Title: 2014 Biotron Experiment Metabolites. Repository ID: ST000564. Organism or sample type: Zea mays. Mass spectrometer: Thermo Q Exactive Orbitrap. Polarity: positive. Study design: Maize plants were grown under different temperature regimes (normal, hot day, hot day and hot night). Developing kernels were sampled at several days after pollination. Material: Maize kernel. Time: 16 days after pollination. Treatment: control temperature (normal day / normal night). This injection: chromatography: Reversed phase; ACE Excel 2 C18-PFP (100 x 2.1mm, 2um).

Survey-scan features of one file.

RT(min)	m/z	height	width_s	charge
3.69	81.521	1.3e5	6	-
3.70	190.071	9.6e4	10	-
3.72	70.013	2.8e5	24	-
3.75	81.521	1.3e5	4	-
3.76	351.536	2.0e5	20	-
3.78	333.064	5.7e5	23	-
3.78	664.117	2.0e5	27	-
3.81	580.016	1.5e5	23	-
3.83	81.521	1.4e5	4	-
3.87	81.521	1.6e5	6	-
3.87	104.524	1.5e5	1	-
3.89	126.055	1.0e5	21	-
4.01	81.521	1.5e5	3	-
4.03	70.013	2.6e5	11	-
4.04	79.520	1.0e5	64	-
4.06	237.073	1.5e5	11	-
4.06	81.521	1.4e5	3	-
4.09	126.990	1.1e5	215	-
4.10	125.003	3.5e5	200	-
4.10	152.947	1.7e5	246	-
4.10	170.958	1.3e5	216	-
4.10	81.521	1.5e5	3	-
4.14	102.034	5.8e5	3	-
4.14	70.013	2.7e5	4	-
4.14	91.028	2.5e5	168	-
4.14	104.524	1.5e5	1	-
4.15	100.033	1.2e5	36	-
4.15	126.055	9.6e4	8	-
4.18	307.585	1.1e5	18	-
4.19	187.964	1.4e5	207	-
4.21	70.013	2.3e5	2	-
4.23	307.083	4.7e5	18	-
4.25	70.013	2.5e5	6	-
4.28	184.970	9.4e4	195	-
4.31	143.959	1.8e5	279	-
4.31	126.055	1.0e5	7	-
4.33	81.521	1.4e5	4	-
4.37	194.944	2.6e5	193	-
4.39	134.987	2.2e5	200	-
4.41	81.521	1.5e5	12	-
4.42	70.013	2.6e5	10	-
4.46	126.055	9.9e4	7	-
4.49	228.914	9.8e4	198	-
4.50	152.998	3.1e5	198	-
4.53	126.055	1.0e5	4	-
4.59	126.055	9.5e4	2	-
4.60	97.008	1.9e5	190	-
4.64	81.521	1.2e5	4	-
4.64	126.055	9.3e4	5	-
4.70	70.013	2.4e5	23	-
4.71	81.521	1.3e5	2	-
4.73	81.521	1.2e5	2	-
4.75	174.985	8.8e4	193	-
4.75	125.961	3.3e5	203	-
4.77	126.055	9.4e4	4	-
4.78	100.033	1.1e5	20	-
4.78	116.948	1.1e5	204	-
4.78	146.938	1.6e5	202	-
4.79	81.521	1.3e5	9	-
4.88	256.908	1.8e5	200	-
4.89	164.948	6.9e5	200	-
4.89	126.055	8.7e4	8	-
4.90	70.013	2.2e5	3	-
4.93	117.967	2.5e5	199	-
4.94	134.958	1.7e5	198	-
4.95	81.521	1.3e5	6	-
4.96	143.965	9.6e4	200	-
4.97	181.951	4.4e5	196	-
4.97	129.053	9.7e4	156	-
4.98	126.055	9.6e4	8	-
5.02	154.993	1.9e5	198	1
5.02	106.964	1.3e5	193	-
5.03	81.521	1.2e5	2	-
5.04	105.004	3.9e5	201	1
5.05	114.972	3.5e5	201	-
5.05	107.951	2.0e5	204	-
5.05	132.999	1.0e5	200	-
5.06	126.055	9.1e4	4	-
5.08	81.521	1.3e5	4	-
5.10	101.000	5.0e5	203	-
5.12	138.992	3.9e5	177	-
5.12	190.002	1.7e5	186	-
5.12	142.966	1.1e5	196	-
5.12	216.920	1.0e5	199	-
5.12	100.033	1.4e5	35	-
5.12	154.964	9.4e4	81	-
5.13	83.022	2.3e5	185	-
5.13	70.013	2.3e5	13	-
5.14	126.999	1.2e6	202	-
5.14	196.933	9.2e4	200	-
5.15	84.960	1.6e6	198	-
5.16	118.962	2.7e5	193	-
5.16	81.521	1.3e5	4	-
5.18	161.970	4.6e5	206	-
5.18	70.013	2.2e5	9	-
5.18	124.974	9.5e4	192	-
5.21	166.986	8.1e5	176	-
5.21	119.010	2.2e5	201	-
5.21	115.971	3.0e5	199	-
5.21	193.068	1.5e5	13	2
5.24	163.965	1.8e5	206	-
5.25	123.014	1.1e5	199	-
5.26	81.521	1.2e5	8	-
5.26	126.055	9.5e4	8	-
5.26	213.923	8.9e4	186	-
5.26	79.520	8.7e4	16	-
5.33	81.521	1.1e5	2	-
5.33	120.967	1.0e5	194	-
5.38	70.013	2.1e5	11	-
5.38	144.961	1.0e6	199	-
5.38	163.941	6.5e5	199	-
5.38	200.947	2.3e5	197	-
5.38	172.952	1.9e5	205	-
5.39	130.966	1.0e6	193	-
5.40	231.934	1.1e5	184	-
5.41	135.946	1.2e6	203	-
5.41	176.981	3.5e5	200	-
5.41	157.974	1.9e5	243	-
5.42	99.004	8.4e5	203	-
5.42	153.956	1.1e6	201	-
5.42	126.055	8.8e4	7	-
5.44	81.521	1.2e5	4	-
5.46	121.026	1.1e5	16	-
5.47	91.040	2.7e5	13	-
5.52	126.055	9.1e4	5	-
5.54	81.521	1.3e5	6	-
5.57	81.521	1.3e5	1	-
5.63	70.013	2.7e5	10	-
5.64	81.521	1.6e5	4	-
5.65	140.996	9.6e4	242	-
5.71	186.981	3.2e5	230	-
5.72	70.013	4.9e5	5	-
5.72	88.526	1.5e5	37	-
5.73	100.033	1.9e5	9	-
5.75	81.521	3.7e5	7	-
5.76	70.013	6.5e5	5	-
5.76	93.016	2.5e5	12	-
5.76	102.021	1.2e5	20	-
5.79	184.986	9.0e5	227	-
5.79	128.020	4.6e5	215	1
5.79	213.018	9.4e4	52	-
5.79	160.973	8.9e4	285	-
5.82	70.013	6.6e5	2	-
5.82	139.964	1.8e5	250	-
5.82	79.520	1.6e5	19	-
5.82	90.020	8.9e4	28	-
5.84	108.537	1.7e5	1	-
5.84	357.250	8.7e4	9	-
5.85	81.521	1.0e6	4	-
5.85	122.548	8.7e5	2	-
5.85	70.013	7.3e5	1	-
5.85	124.015	5.7e5	38	-
5.85	104.524	3.2e5	6	-
5.87	223.963	9.2e4	54	-
5.90	122.020	1.0e6	52	-
5.93	290.086	3.1e5	5	-
5.93	204.967	1.1e5	67	-
5.93	100.033	4.7e5	70	-
5.93	223.988	2.8e5	309	-
5.93	108.537	1.9e5	1	-
5.93	369.250	1.1e5	8	-
5.93	185.129	9.6e4	10	-
5.95	141.978	6.0e5	58	-
5.96	70.013	6.9e5	5	-
5.96	120.024	3.3e5	56	-
5.99	176.014	1.2e5	61	-
6.00	81.521	1.1e6	9	-
6.00	176.972	7.5e5	228	-
6.00	70.013	6.9e5	3	-
6.00	99.014	1.0e5	2	-
6.01	150.014	1.5e6	68	-
6.01	247.129	1.1e5	6	-
6.02	167.977	5.7e5	70	-
6.02	70.013	5.6e5	3	-
6.03	279.925	1.4e5	48	-
6.04	81.521	1.3e6	4	-
6.04	137.987	3.3e5	78	-
6.05	138.986	3.1e5	65	-
6.05	148.019	1.9e5	68	-
6.05	217.959	1.5e5	56	-
6.05	195.968	2.4e5	54	-
6.06	177.958	1.0e5	89	-
6.07	70.013	6.8e5	3	-
6.07	110.522	9.7e4	2	-
6.07	126.990	8.9e4	5	-
6.09	81.521	1.5e6	2	-
6.11	81.521	1.4e6	1	-
6.12	140.982	2.7e5	61	-
6.12	179.544	2.4e5	4	2
6.12	168.036	1.1e5	5	-
6.12	301.090	1.2e5	5	-
6.13	158.003	4.9e5	84	-
6.13	110.522	1.4e5	4	-
6.13	124.040	9.3e4	8	-
6.14	199.996	2.7e5	87	-
6.16	186.957	8.8e5	100	-
6.16	70.013	7.0e5	5	-
6.16	113.964	6.3e5	94	-
6.16	119.001	2.6e5	61	-
6.16	251.930	9.1e4	49	-
